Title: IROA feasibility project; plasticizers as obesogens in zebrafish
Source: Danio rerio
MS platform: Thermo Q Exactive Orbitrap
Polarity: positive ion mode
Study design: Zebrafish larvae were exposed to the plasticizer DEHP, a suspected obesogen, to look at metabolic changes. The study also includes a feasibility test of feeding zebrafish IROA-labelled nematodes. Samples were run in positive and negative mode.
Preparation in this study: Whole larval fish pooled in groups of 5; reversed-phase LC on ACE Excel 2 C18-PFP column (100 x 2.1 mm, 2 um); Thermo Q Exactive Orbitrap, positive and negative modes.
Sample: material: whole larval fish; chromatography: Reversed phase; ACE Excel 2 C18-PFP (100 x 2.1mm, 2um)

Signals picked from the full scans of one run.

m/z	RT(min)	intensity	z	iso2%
161.032	2.89	3.7e4	-	-
127.072	2.90	5.8e4	-	-
90.548	2.92	3.6e4	-	-
90.977	2.95	9.9e4	-	-
88.076	2.97	8.7e4	-	-
81.014	3.06	5.8e4	-	-
182.067	3.08	1.2e5	-	-
117.110	3.10	8.4e4	-	-
153.052	3.13	1.5e5	-	-
113.060	3.14	1.2e5	1	-
131.070	3.14	4.2e4	-	-
240.109	3.15	5.6e4	-	-
238.092	3.15	1.2e5	-	-
164.056	3.16	3.8e4	-	-
239.101	3.16	1.2e5	-	-
165.064	3.16	4.3e4	-	-
201.028	3.19	7.2e4	2	-
322.077	3.20	2.7e5	1	3
189.521	3.20	1.1e5	-	-
344.057	3.20	3.8e4	-	-
267.062	3.27	5.0e4	-	-
88.076	3.33	8.7e4	-	-
102.535	3.34	3.6e4	-	-
76.039	3.38	4.4e4	-	-
210.083	3.39	1.6e5	1	-
129.064	3.39	9.8e4	-	-
125.069	3.39	5.7e4	-	-
136.076	3.39	2.6e5	1	-
187.098	3.39	1.5e5	-	-
272.053	3.39	5.7e4	-	-
153.064	3.39	4.9e4	-	-
90.548	3.39	3.9e4	-	-
204.063	3.39	6.7e4	-	-
102.535	3.39	3.6e4	-	-
123.044	3.40	8.4e4	-	-
113.023	3.44	6.0e4	-	-
166.072	3.48	5.9e4	-	-
188.054	3.49	3.9e4	-	-
182.067	3.55	6.2e4	-	-
148.026	3.56	1.5e5	-	-
202.034	3.56	8.9e4	-	-
90.977	3.57	9.8e4	-	-
226.057	3.57	4.2e4	-	-
159.535	3.57	6.6e4	-	-
181.060	3.58	1.2e5	-	-
147.065	3.59	1.1e5	1	-
122.528	3.59	6.8e4	-	-
169.047	3.60	1.6e5	1	-
131.533	3.60	6.0e4	-	-
101.060	3.60	1.3e5	1	-
164.092	3.61	4.5e4	-	-
90.020	3.68	8.2e4	-	-
146.029	3.72	6.0e4	-	-
224.110	3.78	4.8e4	1	-
232.128	3.80	9.0e4	-	-
136.041	3.81	7.3e4	-	-
159.044	3.81	6.4e4	-	-
317.079	3.81	3.7e4	-	-
204.134	3.87	8.9e4	-	-
90.977	3.93	9.7e4	-	-
139.087	4.00	7.6e4	-	-
134.987	4.02	3.9e4	-	-
90.548	4.03	3.6e4	-	-
204.134	4.05	7.3e4	1	-
90.504	4.05	3.6e4	-	-
102.518	4.11	4.6e4	-	-
99.044	4.14	8.6e4	-	-
139.037	4.15	5.7e4	-	-
151.096	4.19	9.5e4	1	-
129.020	4.19	6.5e4	-	-
173.078	4.20	2.4e5	1	-
90.977	4.30	9.8e4	-	-
88.076	4.30	8.8e4	-	-
90.977	4.51	1.0e5	-	-
139.087	4.54	4.0e4	-	-
157.973	4.59	1.0e5	-	-
125.003	4.63	6.4e4	-	-
127.989	4.64	5.4e4	-	-
167.977	4.67	9.6e4	-	-
81.014	4.67	6.0e4	-	-
88.076	4.70	8.9e4	-	-
145.000	4.75	5.4e4	-	-
79.520	4.77	8.2e4	-	-
90.977	4.77	1.0e5	-	-
138.986	4.82	9.1e4	-	-
163.965	4.87	4.6e4	-	-
141.978	4.88	1.1e5	-	-
137.987	4.88	1.1e5	-	-
118.942	4.90	4.3e4	-	-
97.008	4.93	4.4e4	-	-
120.981	4.95	1.8e5	-	-
187.986	4.98	1.1e5	-	-
100.112	5.00	5.9e4	-	-
204.122	5.01	1.6e5	-	-
166.986	5.03	8.0e4	-	-
79.520	5.04	9.2e4	-	-
104.523	5.04	3.7e4	-	-
143.054	5.05	3.9e4	-	-
105.003	5.07	6.1e4	-	-
97.028	5.09	6.2e4	-	-
116.966	5.13	1.6e5	-	-
126.998	5.13	5.5e4	-	-
140.982	5.15	6.8e4	-	-
90.977	5.16	9.9e4	-	-
99.003	5.17	8.5e4	-	-
200.972	5.18	6.8e4	-	-
190.002	5.27	5.5e4	-	-
88.076	5.28	8.5e4	-	-
155.527	5.29	3.7e4	-	-
189.123	5.30	4.3e4	-	-
276.070	5.30	7.3e4	-	-
164.532	5.31	1.2e5	-	-
167.034	5.31	7.1e4	-	-
236.077	5.32	7.5e4	-	-
176.040	5.32	1.7e5	-	-
160.973	5.39	4.7e4	-	-
161.969	5.42	1.0e5	-	-
76.039	5.57	4.4e4	-	-
82.537	5.59	9.6e4	-	-
81.014	5.59	6.1e4	-	-
147.112	5.62	5.6e4	-	-
174.052	5.63	4.0e4	-	-
140.996	5.64	3.8e4	-	-
184.985	5.65	2.4e5	-	-
126.027	5.66	5.4e4	-	-
186.980	5.70	1.0e5	-	-
90.977	5.73	1.0e5	-	-
107.033	5.75	4.3e4	-	-
183.988	5.76	8.9e4	-	-
88.521	5.76	6.4e4	-	-
82.022	5.80	3.8e4	-	-
129.052	5.80	3.9e4	-	-
211.002	5.81	6.2e4	-	-
83.022	5.86	2.2e5	-	-
79.520	5.88	9.4e4	-	-
90.550	5.89	4.8e4	-	-
83.037	5.90	6.2e4	-	-
228.133	5.92	4.1e4	-	-
134.045	5.94	1.3e5	-	-
116.071	5.98	9.5e4	-	-
83.037	5.98	5.9e4	-	-
189.123	6.02	1.2e5	-	-
224.127	6.02	6.2e4	-	-
90.550	6.02	5.7e4	-	-
208.047	6.04	1.1e5	-	-
115.039	6.04	4.0e4	-	-
209.054	6.04	5.0e4	-	-
202.179	6.07	2.1e5	1	-
82.022	6.07	5.3e4	-	-
79.520	6.08	9.6e4	-	-
252.108	6.08	3.8e4	-	-
157.083	6.09	2.4e5	1	-
90.503	6.09	6.3e4	-	-
163.026	6.09	7.0e4	-	-
307.043	6.10	7.9e4	1	-
138.043	6.10	7.1e4	-	-
174.534	6.10	5.3e4	-	-
77.999	6.10	4.8e4	-	-
353.039	6.10	4.3e4	-	-
258.480	6.10	4.6e4	-	-
164.994	6.12	6.8e4	-	-
83.022	6.13	1.0e5	-	-
83.037	6.13	6.0e4	-	-
83.022	6.16	9.5e4	-	-
183.062	6.18	1.6e5	1	-
143.070	6.18	6.9e4	-	-
77.999	6.18	5.6e4	-	-
318.053	6.18	4.8e4	2	-
125.060	6.18	1.9e5	1	-
129.536	6.18	1.0e5	-	-
161.081	6.18	5.6e4	-	-
124.076	6.18	7.1e4	-	-
239.089	6.18	3.8e4	-	-
83.038	6.19	5.2e4	-	-
70.514	6.20	4.1e4	-	-
239.102	6.21	7.6e4	1	-
173.128	6.22	3.8e4	-	-
82.022	6.22	6.9e4	-	-
156.102	6.22	5.9e4	-	-
195.110	6.22	5.6e4	-	-
306.081	6.23	1.1e5	1	-
161.003	6.24	5.9e4	-	-
85.076	6.25	8.7e4	-	-
102.055	6.25	9.5e4	-	-
90.548	6.26	6.6e4	-	-
122.547	6.26	5.6e4	-	-
162.002	6.26	6.2e4	-	-
100.529	6.26	4.4e4	-	-
163.997	6.26	3.8e4	-	-
84.081	6.27	6.7e4	-	-
256.057	6.27	7.3e4	-	-
76.039	6.27	4.7e4	-	-
75.055	6.27	4.5e4	-	-
99.556	6.27	3.8e4	-	-
155.080	6.27	2.4e5	-	-
194.088	6.27	2.0e5	-	-
188.068	6.27	6.8e4	-	-
97.074	6.27	3.8e4	-	-
100.533	6.27	3.6e4	-	-
125.097	6.28	2.3e5	-	-
